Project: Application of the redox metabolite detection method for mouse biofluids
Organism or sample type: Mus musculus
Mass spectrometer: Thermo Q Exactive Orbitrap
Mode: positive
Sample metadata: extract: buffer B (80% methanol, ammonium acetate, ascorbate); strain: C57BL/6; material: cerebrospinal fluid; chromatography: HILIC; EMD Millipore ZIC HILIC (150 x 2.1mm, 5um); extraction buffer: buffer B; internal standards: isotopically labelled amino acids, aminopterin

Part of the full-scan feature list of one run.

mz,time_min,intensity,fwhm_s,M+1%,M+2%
278.024,4.06,3.0e4,24,-,-
738.659,4.06,2.6e4,18,-,-
482.272,4.06,2.2e4,14,-,-
309.984,4.06,2.0e4,12,-,-
137.096,4.06,1.8e4,21,-,-
156.066,4.09,1.8e4,12,-,-
124.039,4.11,3.1e4,113,-,-
853.800,4.11,3.0e4,47,-,-
127.075,4.11,2.7e4,199,-,-
213.087,4.11,2.6e4,23,-,-
317.149,4.11,2.5e4,24,-,-
782.720,4.11,2.4e4,21,-,-
710.627,4.11,2.2e4,48,-,-
215.164,4.11,2.1e4,15,-,-
809.739,4.14,3.1e4,38,-,-
189.148,4.14,2.5e4,29,-,-
866.811,4.14,2.5e4,45,-,-
685.615,4.14,2.3e4,33,-,-
279.179,4.14,2.3e4,18,-,-
217.107,4.14,2.1e4,12,-,-
240.142,4.16,4.3e4,158,-,-
252.107,4.16,4.3e4,20,-,-
304.985,4.16,3.7e4,14,-,-
269.100,4.16,3.4e4,18,-,-
252.123,4.16,3.0e4,39,-,-
183.102,4.16,3.0e4,277,-,-
422.383,4.16,2.9e4,36,-,-
448.350,4.16,2.7e4,26,-,-
686.200,4.16,2.6e4,23,-,-
626.534,4.16,2.6e4,30,-,-
332.999,4.16,2.5e4,56,-,-
138.055,4.16,2.5e4,8,-,-
102.055,4.16,2.1e4,17,-,-
540.446,4.16,1.9e4,9,-,-
393.001,4.19,4.5e4,15,-,-
862.783,4.19,4.1e4,140,-,-
242.284,4.19,3.5e4,100,-,-
510.311,4.19,3.3e4,213,-,-
892.828,4.19,2.0e4,14,-,-
933.863,4.21,3.8e4,97,65,-
907.847,4.21,3.3e4,87,-,-
240.071,4.21,3.0e4,20,-,-
792.705,4.21,2.9e4,65,-,-
126.055,4.21,2.7e4,27,-,-
223.063,4.21,2.6e4,38,-,-
227.102,4.21,2.1e4,12,-,-
221.074,4.21,1.9e4,14,-,-
769.708,4.21,1.8e4,11,-,-
172.097,4.24,3.0e4,60,-,-
797.740,4.24,2.5e4,15,-,-
198.112,4.24,2.4e4,18,-,-
806.721,4.24,2.2e4,29,-,-
227.200,4.24,1.7e4,20,-,-
181.122,4.26,2.1e4,21,-,-
208.081,4.29,4.8e4,21,-,-
202.107,4.29,3.0e4,26,-,-
245.026,4.29,3.0e4,15,-,-
99.055,4.29,2.7e4,208,-,-
103.955,4.29,2.2e4,27,-,-
183.138,4.29,2.1e4,14,-,-
405.300,4.29,2.1e4,8,-,-
175.112,4.29,1.9e4,12,-,-
511.028,4.31,3.0e4,15,-,-
282.982,4.31,2.9e4,17,-,-
178.993,4.31,2.8e4,15,-,-
288.253,4.31,2.0e4,15,-,-
195.024,4.34,2.9e4,14,-,-
372.318,4.34,2.6e4,11,-,-
203.052,4.36,4.2e4,20,-,-
839.785,4.36,2.8e4,17,-,-
141.051,4.36,2.6e4,48,-,-
252.159,4.39,3.6e4,118,-,-
193.159,4.39,2.4e4,21,-,-
369.351,4.39,2.4e4,39,-,-
242.066,4.39,2.0e4,9,-,-
277.179,4.39,1.8e4,8,-,-
355.284,4.41,3.4e4,110,-,-
444.308,4.41,2.4e4,15,-,-
288.990,4.44,2.6e4,11,-,-
629.553,4.44,2.4e4,27,-,-
279.180,4.44,2.2e4,57,-,-
111.092,4.46,4.3e4,38,-,-
370.431,4.46,3.2e4,60,-,-
682.596,4.46,2.7e4,54,-,-
90.091,4.46,2.6e4,80,-,-
185.117,4.46,2.4e4,66,-,-
186.196,4.46,2.4e4,15,-,-
126.066,4.46,2.3e4,35,-,-
170.117,4.46,2.3e4,17,-,-
207.017,4.46,2.2e4,18,-,-
196.126,4.46,2.1e4,38,-,-
242.222,4.49,5.4e4,71,-,-
752.513,4.49,3.9e4,56,-,-
305.303,4.49,3.8e4,152,-,-
439.381,4.49,3.1e4,65,-,-
273.253,4.49,2.9e4,63,-,-
600.467,4.49,2.8e4,23,-,-
471.104,4.49,2.5e4,21,-,-
759.219,4.49,2.4e4,35,-,-
410.186,4.49,2.4e4,53,-,-
